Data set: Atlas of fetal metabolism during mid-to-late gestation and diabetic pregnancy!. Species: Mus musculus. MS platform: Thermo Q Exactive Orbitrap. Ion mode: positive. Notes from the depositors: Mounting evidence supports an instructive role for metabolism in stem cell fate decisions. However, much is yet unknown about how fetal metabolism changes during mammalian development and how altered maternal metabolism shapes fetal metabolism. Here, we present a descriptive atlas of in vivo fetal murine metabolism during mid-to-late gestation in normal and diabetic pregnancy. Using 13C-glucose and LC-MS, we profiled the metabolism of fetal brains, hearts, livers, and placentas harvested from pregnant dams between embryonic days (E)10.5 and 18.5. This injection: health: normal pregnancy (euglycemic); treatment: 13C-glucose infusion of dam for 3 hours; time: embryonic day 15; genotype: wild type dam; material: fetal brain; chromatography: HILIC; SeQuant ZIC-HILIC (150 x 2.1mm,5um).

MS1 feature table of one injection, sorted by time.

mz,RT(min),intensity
205.1179,17.58,3.7e3
162.9287,17.64,3.2e4
296.9251,17.64,3.0e4
340.9145,17.64,2.4e4
458.8840,17.64,8.2e3
213.1230,17.64,4.1e3
180.9037,17.64,3.9e3
380.0197,17.64,3.6e3
252.0246,17.64,3.5e3
212.0622,17.70,4.9e4
212.1786,17.70,3.9e4
136.9495,17.70,1.6e4
118.0725,17.70,6.9e3
244.9018,17.70,4.3e3
253.1465,17.70,4.0e3
128.0817,17.70,4.0e3
120.9722,17.76,4.5e4
212.0146,17.76,4.2e4
256.0581,17.76,3.4e4
462.8562,17.76,8.3e3
124.0410,17.76,7.5e3
222.9458,17.76,6.7e3
284.8664,17.76,5.0e3
200.9503,17.76,4.7e3
186.9436,17.82,8.2e4
202.9212,17.82,7.2e4
212.1290,17.82,5.3e4
164.9297,17.82,3.8e4
203.9553,17.82,3.0e4
218.9480,17.82,2.8e4
362.8965,17.82,2.0e4
406.8861,17.82,1.8e4
340.0401,17.82,1.1e4
524.8556,17.82,9.9e3
264.9327,17.82,6.9e3
266.9139,17.82,6.4e3
202.1436,17.82,5.5e3
122.9698,17.82,5.4e3
251.0537,17.82,5.0e3
226.9357,17.87,6.3e4
268.8924,17.87,4.0e4
296.0504,17.87,1.7e4
186.9115,17.87,1.5e4
328.9089,17.87,1.1e4
262.9373,17.87,9.4e3
306.9275,17.87,8.8e3
528.8279,17.87,8.3e3
284.9192,17.87,7.9e3
118.1000,17.87,7.1e3
424.0220,17.87,7.0e3
146.9252,17.87,6.2e3
608.8385,17.87,5.8e3
384.2194,17.87,3.7e3
292.9072,17.93,4.4e4
226.9036,17.93,1.6e4
159.1681,17.93,1.3e4
362.0218,17.93,1.1e4
402.0142,17.93,9.1e3
212.1345,17.93,8.7e3
204.9222,17.93,8.5e3
168.0434,17.93,6.9e3
490.8681,17.93,6.9e3
596.8325,17.93,6.2e3
450.8493,17.93,6.0e3
280.9104,17.93,5.0e3
550.8094,17.93,4.8e3
294.9220,17.93,4.6e3
484.8936,17.99,4.3e4
206.9428,17.99,3.5e4
358.8787,17.99,3.4e4
180.9635,17.99,2.7e4
398.8712,17.99,2.4e4
308.8847,17.99,2.2e4
250.9323,17.99,2.2e4
374.8559,17.99,1.7e4
414.8483,17.99,1.2e4
212.0491,17.99,1.0e4
266.8959,17.99,9.9e3
546.7903,17.99,8.9e3
306.9011,17.99,8.1e3
636.7770,17.99,7.9e3
118.1009,17.99,6.7e3
480.8191,17.99,5.0e3
118.0906,17.99,4.5e3
223.0498,17.99,4.3e3
312.9060,18.05,2.0e4
464.8430,18.05,2.0e4
356.8959,18.05,1.7e4
378.8779,18.05,1.5e4
530.8129,18.05,1.4e4
286.9273,18.05,1.1e4
570.8067,18.05,8.3e3
440.8752,18.05,8.2e3
506.8495,18.05,7.3e3
335.1565,18.05,5.3e3
220.1769,18.05,5.2e3
447.3452,18.05,5.0e3
158.1648,18.10,1.5e5
216.0658,18.10,1.8e4
444.8495,18.10,1.3e4
